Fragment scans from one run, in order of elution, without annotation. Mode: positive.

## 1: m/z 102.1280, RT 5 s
mz: 102.1241,60.0439,60.0808,58.0662
I(rel): 1.000,0.269,0.189,0.007

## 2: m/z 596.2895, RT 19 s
mz: 561.2264,433.1875,217.0972,389.1655,173.0737,579.2401,155.0624,345.1352,451.1944,235.1081,111.0398,323.1576,481.2478,327.1354,261.1217,535.9302,208.0933,543.2281,424.1798,588.2451,587.7453,482.9414
I(rel): 1.000,0.694,0.578,0.440,0.361,0.339,0.282,0.249,0.192,0.069,0.069,0.066,0.051,0.042,0.041,0.039,0.034,0.031,0.028,0.024,0.024,0.022

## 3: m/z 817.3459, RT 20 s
mz: 817.3481,217.1067,433.2090,155.0697,649.3085,389.1826,173.0814,693.3341,434.2055,477.2359,261.1350,478.2384,605.2849,694.3353,811.3859,606.2852,805.3907,782.3301,561.2535,640.3044,800.3994,650.2969,424.2059,782.4024,371.1754,808.8635,174.0821,680.3355
I(rel): 1.000,0.178,0.170,0.145,0.138,0.091,0.089,0.086,0.072,0.071,0.061,0.057,0.049,0.046,0.044,0.040,0.038,0.038,0.038,0.034,0.034,0.033,0.030,0.030,0.028,0.027,0.027,0.026

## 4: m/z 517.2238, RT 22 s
mz: 292.9585,456.9652,128.9534,517.2284,435.0052,268.9998,271.0041,186.9963,374.9612,104.9940,269.9958,433.0135,353.0607,189.0505,391.0203,356.9886,188.9955,439.0052,226.9920,390.9771,353.0461,352.9878,353.0115,293.0082,434.0085,106.9920,106.0001,390.9910
I(rel): 1.000,0.968,0.838,0.756,0.662,0.631,0.443,0.438,0.223,0.187,0.153,0.120,0.108,0.092,0.076,0.072,0.064,0.060,0.058,0.057,0.054,0.054,0.054,0.049,0.040,0.040,0.039,0.038

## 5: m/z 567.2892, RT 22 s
mz: 455.1870,485.0396,567.2908,344.9925,536.9816,484.9463,403.1703,507.1620,269.0106,485.0209,262.9670,187.0074,507.1111,374.9169,268.9944
I(rel): 1.000,0.516,0.473,0.435,0.310,0.295,0.269,0.226,0.165,0.147,0.109,0.092,0.075,0.065,0.055

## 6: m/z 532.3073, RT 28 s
mz: 532.3078,515.3538,146.1128,100.1114,472.0547,146.0625
I(rel): 1.000,0.244,0.202,0.156,0.117,0.022

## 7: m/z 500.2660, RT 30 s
mz: 387.1772,483.3605,440.1076,114.0898,100.1133,117.0945,369.1712,483.3336,88.1140,175.1323,105.0730,440.0733,260.0074,233.1646,151.9677
I(rel): 1.000,0.568,0.306,0.160,0.083,0.081,0.080,0.073,0.070,0.066,0.060,0.052,0.040,0.038,0.021

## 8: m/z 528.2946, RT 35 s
mz: 528.2928,468.1284,415.2137
I(rel): 1.000,0.557,0.054

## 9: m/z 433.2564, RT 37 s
mz: 416.2134,119.0852,120.0881,135.0803,136.0850,415.2077,281.1394,282.1396,388.1824,414.9026,388.1632,107.0856,108.0892
I(rel): 1.000,0.311,0.169,0.114,0.077,0.065,0.060,0.060,0.054,0.028,0.027,0.022,0.020

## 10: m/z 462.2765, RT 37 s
mz: 462.2769,417.2093,341.0087,119.0839,445.1352,416.2031,120.0902,401.9883,341.9150,279.9313,135.0811,129.0572,445.1173,429.0875,102.1299,69.0357
I(rel): 1.000,0.279,0.125,0.088,0.081,0.079,0.069,0.058,0.054,0.032,0.022,0.022,0.020,0.020,0.020,0.016

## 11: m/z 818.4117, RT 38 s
mz: 415.2108,432.2389,818.4116,387.1793,404.2038,119.0861,135.0800,404.2249,281.1370
I(rel): 1.000,0.496,0.392,0.229,0.164,0.114,0.040,0.027,0.022

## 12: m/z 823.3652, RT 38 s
mz: 437.1928,823.3718,409.1624
I(rel): 1.000,0.406,0.282

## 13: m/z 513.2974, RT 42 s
mz: 452.8884,452.8646,327.2070,513.3043,453.1469
I(rel): 1.000,0.867,0.850,0.213,0.200

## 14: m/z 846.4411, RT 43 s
mz: 415.2153,846.4415,432.2389,119.0841,415.1871,184.8271
I(rel): 1.000,0.806,0.277,0.157,0.051,0.037

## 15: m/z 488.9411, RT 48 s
mz: 471.3321,59.0641,428.8982,471.3126,471.3513,428.8792,121.0645,359.2120
I(rel): 1.000,0.816,0.747,0.696,0.609,0.498,0.265,0.152

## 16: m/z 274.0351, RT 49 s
mz: 167.9932,136.0212,107.0497
I(rel): 1.000,0.550,0.042

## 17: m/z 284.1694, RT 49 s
mz: 239.1530,73.0288,267.1367,267.1501,102.9655
I(rel): 1.000,0.130,0.093,0.062,0.039

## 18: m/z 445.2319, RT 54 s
mz: 445.2316,296.9984,428.3158,280.9680,382.9661,128.9558,324.9911
I(rel): 1.000,0.280,0.274,0.067,0.052,0.045,0.024

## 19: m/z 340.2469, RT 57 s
mz: 340.2462,211.0989,211.1168,102.1278
I(rel): 1.000,0.352,0.050,0.035

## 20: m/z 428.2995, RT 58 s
mz: 428.2997,271.1547,102.1300,307.9120,88.1133,100.1096,327.0793,133.0811,73.0311,121.0691,89.0602,57.0755
I(rel): 1.000,0.291,0.222,0.172,0.141,0.111,0.082,0.052,0.019,0.012,0.011,0.009

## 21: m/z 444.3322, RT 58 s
mz: 444.3314,427.3010,315.1839,217.9670,175.9193,260.0114,165.0940,427.3217,323.9560,121.0622,233.1941,221.1403,209.1159,399.2211,133.0815,185.1188,130.9272,321.2460,315.1407
I(rel): 1.000,0.643,0.236,0.128,0.077,0.070,0.067,0.054,0.047,0.045,0.040,0.039,0.038,0.035,0.030,0.024,0.020,0.016,0.015

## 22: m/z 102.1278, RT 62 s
mz: 102.1296,60.0468,60.0831,58.0696,57.0740
I(rel): 1.000,0.428,0.187,0.016,0.013

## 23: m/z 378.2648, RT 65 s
mz: 378.2679,256.9634,100.1124,257.9637,255.9781,55.0574,214.9586
I(rel): 1.000,0.478,0.381,0.354,0.206,0.048,0.047

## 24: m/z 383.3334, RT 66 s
mz: 383.3297,322.9949,301.1386,174.9165,130.9299,218.9407,172.9788,218.9187,278.9636,260.9622
I(rel): 1.000,0.592,0.572,0.498,0.323,0.278,0.217,0.209,0.157,0.076

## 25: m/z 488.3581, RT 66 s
mz: 488.3576,471.3358,233.1934,359.2027,121.0682,321.2356,277.2254,471.3055,147.0841,133.0927
I(rel): 1.000,0.267,0.122,0.114,0.044,0.043,0.040,0.035,0.010,0.009

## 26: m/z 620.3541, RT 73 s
mz: 603.3770,603.4238,88.1113,88.1215,277.2157
I(rel): 1.000,0.667,0.637,0.510,0.452

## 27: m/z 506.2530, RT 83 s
mz: 489.2339,506.2602,249.1053,369.1667,105.0674
I(rel): 1.000,0.306,0.209,0.196,0.093

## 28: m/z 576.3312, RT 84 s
mz: 576.3350,88.1135,559.3832,496.4174,177.1142
I(rel): 1.000,0.198,0.044,0.028,0.008

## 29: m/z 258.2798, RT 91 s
mz: 258.2815,241.1500,88.1103,98.9742,216.1469,214.0479,136.9641,223.1722,157.0224,113.0560,241.1178,199.1196,165.0884,154.9344,173.1316,81.0696
I(rel): 1.000,0.144,0.099,0.092,0.078,0.077,0.062,0.059,0.050,0.042,0.041,0.037,0.034,0.033,0.017,0.012

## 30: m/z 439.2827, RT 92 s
mz: 439.2819,214.9557,316.9312,318.9997,230.8885,327.2967,421.2788,214.8664,334.9375,327.2842,316.9794,258.9413,170.8807,257.0132,334.9711
I(rel): 1.000,0.433,0.364,0.284,0.242,0.144,0.140,0.133,0.125,0.123,0.121,0.110,0.089,0.073,0.042

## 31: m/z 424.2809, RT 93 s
mz: 424.2831,407.2409,407.2621,155.0123,239.1490,109.1026,253.2492,241.9297,215.9875,85.1019,133.0809
I(rel): 1.000,0.625,0.401,0.276,0.106,0.084,0.073,0.048,0.045,0.042,0.035

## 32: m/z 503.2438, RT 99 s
mz: 338.9690,420.9594,440.9906,414.9254,398.9194,129.0558,442.9876,119.0865,91.0533,382.8871,262.9797
I(rel): 1.000,0.867,0.507,0.492,0.482,0.274,0.254,0.197,0.173,0.118,0.098

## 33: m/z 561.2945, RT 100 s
mz: 561.3019,413.0042,500.9435,436.8773,59.0617,456.8258,440.9506,460.1645,501.1062,352.8554,290.9175
I(rel): 1.000,0.077,0.073,0.046,0.042,0.035,0.034,0.023,0.012,0.010,0.009

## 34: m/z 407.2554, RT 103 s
mz: 407.2566,222.8828,286.9645,286.9051,323.2029,282.9464,233.0760,214.9608,282.0603,258.9018,184.8846,346.9779,284.9608,198.9217
I(rel): 1.000,0.283,0.247,0.247,0.210,0.147,0.134,0.128,0.098,0.094,0.079,0.054,0.049,0.041

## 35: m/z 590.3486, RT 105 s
mz: 532.3260,88.1112,473.2636,532.3445,530.1166,510.4310
I(rel): 1.000,0.849,0.809,0.343,0.057,0.056

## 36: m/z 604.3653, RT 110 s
mz: 604.3647,88.1132,574.2910
I(rel): 1.000,0.131,0.018

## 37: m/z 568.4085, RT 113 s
mz: 510.3550,184.0730,568.4077,492.3441,104.1075
I(rel): 1.000,0.144,0.141,0.069,0.021

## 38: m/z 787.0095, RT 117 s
mz: 532.3356,787.0117,473.2638,104.1078
I(rel): 1.000,0.600,0.273,0.024

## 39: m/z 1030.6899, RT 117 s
mz: 1030.6893,1019.6931,510.3507,1019.7397,1020.7142,524.3757,532.3354,532.3583,184.0673
I(rel): 1.000,0.146,0.081,0.075,0.042,0.013,0.009,0.009,0.008

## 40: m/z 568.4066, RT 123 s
mz: 510.3562,184.0732,568.4067,492.3448,104.1075
I(rel): 1.000,0.170,0.143,0.067,0.025

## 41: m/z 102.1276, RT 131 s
mz: 102.1301,60.0476,60.0845,74.0974,58.0711
I(rel): 1.000,0.269,0.207,0.008,0.008

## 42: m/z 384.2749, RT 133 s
mz: 384.2753,255.1196,288.9290,88.1120,175.9225,157.9048,121.0647
I(rel): 1.000,0.312,0.083,0.069,0.065,0.031,0.027

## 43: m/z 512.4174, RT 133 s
mz: 512.4209,327.1961,494.3577,186.0745,133.0882,184.0725,105.1117
I(rel): 1.000,0.255,0.132,0.117,0.103,0.101,0.046

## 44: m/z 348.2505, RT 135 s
mz: 331.0059,348.2495,98.9842,252.9972,176.9870,254.9959,113.0589,174.9874,80.9764,100.9965,276.8948,140.0048,183.9935
I(rel): 1.000,0.500,0.402,0.293,0.166,0.164,0.099,0.059,0.059,0.037,0.037,0.026,0.020

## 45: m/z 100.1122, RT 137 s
mz: 100.1140,55.0573,83.0880,53.0406,55.0786,79.0567
I(rel): 1.000,0.887,0.862,0.100,0.020,0.018

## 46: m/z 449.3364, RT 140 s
mz: 449.3371,59.0636,238.9533,326.9263,222.9382,282.9417,386.9775,196.9494,405.0292,326.9699,326.9878,267.0458,238.9319,389.0214,329.0366
I(rel): 1.000,0.432,0.117,0.068,0.056,0.051,0.030,0.028,0.020,0.018,0.018,0.016,0.016,0.015,0.009

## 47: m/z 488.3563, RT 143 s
mz: 488.3585,471.3378,359.1939,471.3193,277.2189,165.0925,233.1890
I(rel): 1.000,0.434,0.165,0.158,0.054,0.028,0.028

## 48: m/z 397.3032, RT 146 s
mz: 216.9539,336.9985,337.0296,256.9625,285.1635,276.9271,59.0662,338.9536,230.9669
I(rel): 1.000,0.748,0.748,0.544,0.516,0.508,0.235,0.187,0.155

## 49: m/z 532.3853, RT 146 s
mz: 532.3775,473.2685,515.3645,473.2922
I(rel): 1.000,0.420,0.323,0.065

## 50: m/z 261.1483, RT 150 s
mz: 98.9742,138.9977,159.0302,99.9798,200.9685,54.9874,160.0008,159.0026,141.0084
I(rel): 1.000,0.256,0.209,0.124,0.118,0.061,0.052,0.052,0.049

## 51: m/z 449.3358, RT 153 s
mz: 449.3422,59.0633,389.0365,238.9538,241.0573,328.9062
I(rel): 1.000,0.320,0.050,0.039,0.020,0.011

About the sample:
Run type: standard
Material: lipid standards
Method: QTOF positive mode
Data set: Metabolomics Workbench ST000777 - GNPS - Metabolic Adaptations to Chronic and Acute Exercise in Overweight Adults (ATX-Study) preliminary data
Repository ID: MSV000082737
